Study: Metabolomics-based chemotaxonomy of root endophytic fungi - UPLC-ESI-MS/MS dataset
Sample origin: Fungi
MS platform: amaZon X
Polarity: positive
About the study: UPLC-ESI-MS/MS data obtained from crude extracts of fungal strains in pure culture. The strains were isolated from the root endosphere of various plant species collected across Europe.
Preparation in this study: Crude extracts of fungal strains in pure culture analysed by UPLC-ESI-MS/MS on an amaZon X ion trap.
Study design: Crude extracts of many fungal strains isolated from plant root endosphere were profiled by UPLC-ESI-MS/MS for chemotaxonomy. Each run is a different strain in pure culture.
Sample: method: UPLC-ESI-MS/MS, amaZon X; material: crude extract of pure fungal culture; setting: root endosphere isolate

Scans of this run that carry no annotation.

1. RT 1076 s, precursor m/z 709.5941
693.2897:100,695.2654:53,694.2866:37,653.2653:22,662.4554:10
654.2681:9,663.2910:8,661.3602:7,655.2274:7,664.2911:7
707.4487:5,631.2803:4

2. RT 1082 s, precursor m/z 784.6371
746.9921:100,774.6296:83,773.1996:71,478.5531:41,767.3343:39
436.3373:37,510.3345:35,681.9771:35,528.3970:34,727.4341:30
748.8346:29,638.6488:28,501.3308:28,488.1156:26,770.0244:26
747.7436:26,472.9615:25,700.0844:24,625.5532:24,470.3994:24
742.3461:23,738.2303:23

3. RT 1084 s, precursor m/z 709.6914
693.2949:100,695.2669:51,694.2930:37,653.2385:21,654.2413:13
663.2883:10,686.0242:8,487.2873:8,447.0254:7,664.3717:6
662.5928:6,478.1797:5,655.2628:5,631.3726:5,652.7098:4
662.3458:4,698.7094:4,629.3037:4,521.0869:3,469.5219:3
692.6040:3,457.0531:3

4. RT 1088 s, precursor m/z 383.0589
283.9584:100,284.9510:35,327.7249:29,303.2917:29,303.8746:22
305.2195:20,302.8789:19,284.0844:18,300.1339:15,304.2820:15
321.1425:12,328.1271:12,212.9595:11,316.2720:10,301.7628:9
329.3357:9,306.9936:9,354.4282:8,304.8147:8,325.1721:8
282.9552:7,301.9668:7

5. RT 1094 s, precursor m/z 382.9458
284.0659:100,283.0908:60,302.1842:45,301.9254:44,299.9514:32
303.7631:31,360.3346:31,348.0530:28,284.7716:24,363.0357:24
303.0870:22,300.8655:22,327.0594:22,369.2484:21,358.0222:20
318.8347:20,378.0216:19,327.9529:18,305.0482:18,277.0217:17
184.2095:17,310.8999:15

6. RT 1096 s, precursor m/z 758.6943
741.1160:100,588.1500:80,613.2067:68,657.5098:54,755.2720:48
738.0843:47,756.8494:47,345.8030:47,658.5533:45,716.4845:43
708.5844:43,680.2740:41,738.5538:41,405.8967:40,734.7094:39
754.5920:38,501.2733:38,716.8087:37,698.4596:37,701.2637:37
713.3644:36,729.8048:35

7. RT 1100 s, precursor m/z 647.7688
441.2418:100,591.3260:68,442.2511:37,347.0619:29,592.3564:28
385.2375:28,234.9278:16,469.2351:15,347.2255:12,386.1689:12
528.4549:12,527.3419:12,291.1339:12,619.2407:11,616.2487:11
367.0631:10,605.0845:9,350.9908:9,587.8658:9,638.0217:8
349.1154:8,535.0933:8

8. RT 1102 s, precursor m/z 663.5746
607.2899:100,551.2686:85,543.3770:85,544.3495:46,549.2160:34
552.2064:30,495.2422:30,608.3872:18,496.2611:15,648.3649:14
562.7407:11,336.3415:10,647.2493:10,609.9906:10,201.0218:10
615.0847:10,231.0217:10,620.3026:10,645.9280:10,545.4412:9
550.2067:9,606.5697:9

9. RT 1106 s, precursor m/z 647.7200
441.2406:100,442.2495:44,591.3213:36,385.2682:26,527.3695:25
566.1160:18,601.7368:15,603.2477:15,329.1116:14,567.4209:14
548.8359:13,637.1851:13,599.0845:12,347.1076:12,617.0502:11
601.3759:10,311.0221:10,443.1614:10,585.1725:10,330.0798:9
600.9605:9,290.9733:9

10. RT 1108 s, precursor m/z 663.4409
543.3320:100,607.2930:52,544.3572:40,549.3063:38,551.2267:35
608.3098:27,552.2963:23,495.1495:17,550.2852:16,336.2369:15
621.2719:14,656.7722:12,527.3483:11,605.2422:10,603.9742:9
337.0783:9,562.6480:8,387.1156:7,572.1101:7,609.4778:7
636.2428:7,459.3656:6

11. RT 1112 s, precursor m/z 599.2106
499.6514:100,518.2728:99,499.4291:73,588.9594:64,517.4376:63
539.2410:63,553.1184:58,533.5537:47,519.1782:43,557.8970:42
541.1811:39,516.0225:38,336.2406:38,520.1382:36,597.3589:36
525.8030:36,523.8657:34,594.8653:34,267.7744:30,472.1484:29
561.0851:29,478.2151:26

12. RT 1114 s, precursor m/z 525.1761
445.2343:100,438.9314:30,463.2813:25,434.1157:24,378.6830:24
497.5530:23,303.6783:22,397.9240:22,443.7609:20,273.9983:20
487.8696:20,495.1940:19,508.0843:18,409.1950:17,425.0944:16
394.9904:16,232.8780:15,218.8655:15,424.2405:15,446.2932:14
411.1156:14,363.2720:14
